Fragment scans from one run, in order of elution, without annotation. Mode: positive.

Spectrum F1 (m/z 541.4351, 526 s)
541.434,100;
123.079,2;
502.345,2;
123.041,2;
209.074,2;
221.072,1;
223.098,1;
335.184,1;
267.117,1;
163.108,1

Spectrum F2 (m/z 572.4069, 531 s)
242.212,100;
88.113,29;
346.311,24;
364.321,21;
243.215,21;
259.206,15;
252.231,11;
277.217,9;
133.100,9;
175.147,7

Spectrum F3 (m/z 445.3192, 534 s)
445.318,100;
443.336,46;
179.069,2;
389.304,2;
133.101,1;
181.086,1

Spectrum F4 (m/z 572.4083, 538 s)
242.212,100;
88.112,25;
364.323,17;
346.311,15;
243.215,14;
252.232,11;
259.206,8;
217.196,6;
365.325,4;
277.216,4

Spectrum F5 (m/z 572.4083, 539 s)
242.212,100;
88.112,34;
364.322,18;
243.216,15;
346.312,14;
252.233,11;
259.206,7;
175.148,5;
217.195,5;
277.217,5

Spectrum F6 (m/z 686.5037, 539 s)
406.263,100;
370.286,78;
112.086,40;
408.261,33;
407.266,31;
95.061,29;
371.290,16;
409.267,10;
372.297,8;
352.275,8

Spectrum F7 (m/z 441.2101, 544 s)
209.075,100;
123.042,94;
237.111,89;
197.079,88;
121.062,83;
109.101,79;
223.098,79;
123.082,71;
147.117,67;
207.099,66

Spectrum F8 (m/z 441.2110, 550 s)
123.043,100;
267.118,99;
144.079,68;
237.106,65;
439.226,62;
195.107,61;
120.082,54;
183.062,54;
179.066,49;
223.096,45

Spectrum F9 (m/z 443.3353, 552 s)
443.334,100;
237.109,8;
123.042,6;
181.085,5;
251.127,4;
209.082,3;
179.107,3;
441.211,3;
441.318,3;
177.092,3

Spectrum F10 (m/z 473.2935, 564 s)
144.081,100;
419.307,19;
145.084,10;
254.190,8;
402.283,8;
161.109,7;
420.307,5;
209.081,4;
121.061,3;
222.121,3

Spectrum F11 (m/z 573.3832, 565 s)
144.081,100;
419.308,18;
145.084,12;
161.108,9;
437.316,8;
259.205,5;
420.308,5;
402.283,4;
277.217,4;
175.148,3

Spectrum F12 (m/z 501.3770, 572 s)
501.377,100;
181.083,7;
179.067,5;
137.057,5;
188.071,5;
217.196,4;
251.125,4;
123.041,4;
269.135,4;
237.109,4

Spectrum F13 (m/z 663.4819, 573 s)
663.479,100;
627.508,69;
386.304,54;
290.210,29;
628.512,28;
387.305,18;
501.404,17;
264.194,15;
360.289,11;
502.406,8

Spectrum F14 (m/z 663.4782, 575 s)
627.506,100;
386.304,75;
309.244,56;
501.403,51;
628.511,34;
331.223,25;
319.227,24;
264.194,23;
349.234,21;
629.511,13

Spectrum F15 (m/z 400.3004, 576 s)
121.065,100;
88.113,84;
181.083,57;
144.083,51;
165.088,39;
137.093,38;
123.040,36;
197.076,35;
171.117,35;
109.101,34

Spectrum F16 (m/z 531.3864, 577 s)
531.387,100;
529.427,6;
137.053,3;
193.085,3;
123.042,3;
473.397,3;
237.110,2;
209.078,2;
197.079,2;
529.259,2

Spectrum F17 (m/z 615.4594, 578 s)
353.353,100;
615.459,92;
336.326,81;
335.220,47;
337.328,15;
354.356,15;
195.100,13;
336.221,10;
235.132,7;
613.439,6

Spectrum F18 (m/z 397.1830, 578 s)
144.080,100;
209.081,62;
237.108,44;
123.042,39;
177.089,38;
121.063,32;
88.111,30;
395.202,29;
145.082,24;
223.093,24

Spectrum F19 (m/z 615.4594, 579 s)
615.460,100;
353.352,83;
336.326,71;
335.221,49;
354.355,16;
195.099,15;
337.328,12;
336.222,11;
613.445,7;
137.057,6

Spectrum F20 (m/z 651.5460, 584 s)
651.545,100;
649.449,16;
649.528,7;
123.041,3;
612.439,2;
317.208,2;
611.432,2;
209.078,2;
395.329,2;
318.214,2

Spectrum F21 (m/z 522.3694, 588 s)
386.304,100;
486.393,70;
387.307,30;
290.209,26;
487.395,24;
360.288,19;
522.369,6;
291.212,5;
488.400,4;
361.292,4

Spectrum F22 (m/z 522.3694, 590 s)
386.304,100;
486.394,82;
387.307,31;
360.288,23;
487.397,22;
290.210,17;
361.289,4;
522.371,4;
488.400,4;
291.211,3

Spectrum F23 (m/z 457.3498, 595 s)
457.351,100;
123.041,11;
197.077,8;
267.125,4;
121.065,4;
179.108,3;
251.124,3;
181.085,3;
177.090,3;
237.109,3

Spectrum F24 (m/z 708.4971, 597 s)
116.071,100;
374.271,49;
259.205,30;
708.493,18;
294.207,14;
175.147,13;
392.280,13;
375.276,12;
346.276,11;
241.195,9

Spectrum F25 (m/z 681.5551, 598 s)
681.554,100;
649.528,23;
402.261,17;
527.419,5;
650.533,4;
404.315,4;
678.483,3;
282.242,3;
123.042,2;
403.263,2

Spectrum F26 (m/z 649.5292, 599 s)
649.529,100;
123.043,6;
144.080,4;
374.227,4;
371.218,3;
647.413,3;
179.067,3;
647.535,2;
647.457,2;
309.133,2

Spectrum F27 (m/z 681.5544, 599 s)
681.553,100;
649.530,61;
402.261,35;
678.482,10;
403.269,9;
650.530,9;
277.215,8;
123.041,7;
679.476,6;
282.243,6

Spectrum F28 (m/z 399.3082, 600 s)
399.309,100;
123.040,11;
209.079,7;
121.064,5;
181.083,4;
397.185,4;
237.113,4;
397.291,4;
223.095,3;
221.111,3

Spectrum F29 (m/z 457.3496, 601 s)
457.350,100;
123.042,8;
137.057,6;
121.062,4;
181.084,3;
209.080,3;
295.148,3;
255.121,3;
197.080,3;
223.093,3

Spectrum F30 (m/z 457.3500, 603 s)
457.350,100;
123.041,7;
181.085,6;
209.081,5;
237.112,5;
137.058,4;
239.093,4;
455.260,4;
123.080,3;
179.072,3

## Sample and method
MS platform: maXis
Preparation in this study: Fatty acids chemically coupled to amines; crude mixtures analysed by LC-MS/MS on a Bruker maXis Q-ToF in positive mode, Kinetex polar C18 column, water/acetonitrile with 0.1% formic acid gradient.
Sample: method: LC-MS/MS positive mode, maXis Q-ToF; run type: standard; material: synthetic N-acyl amide mixture from C18:2 fatty acid
Title: Synthetic mixtures of acyl amides
MassIVE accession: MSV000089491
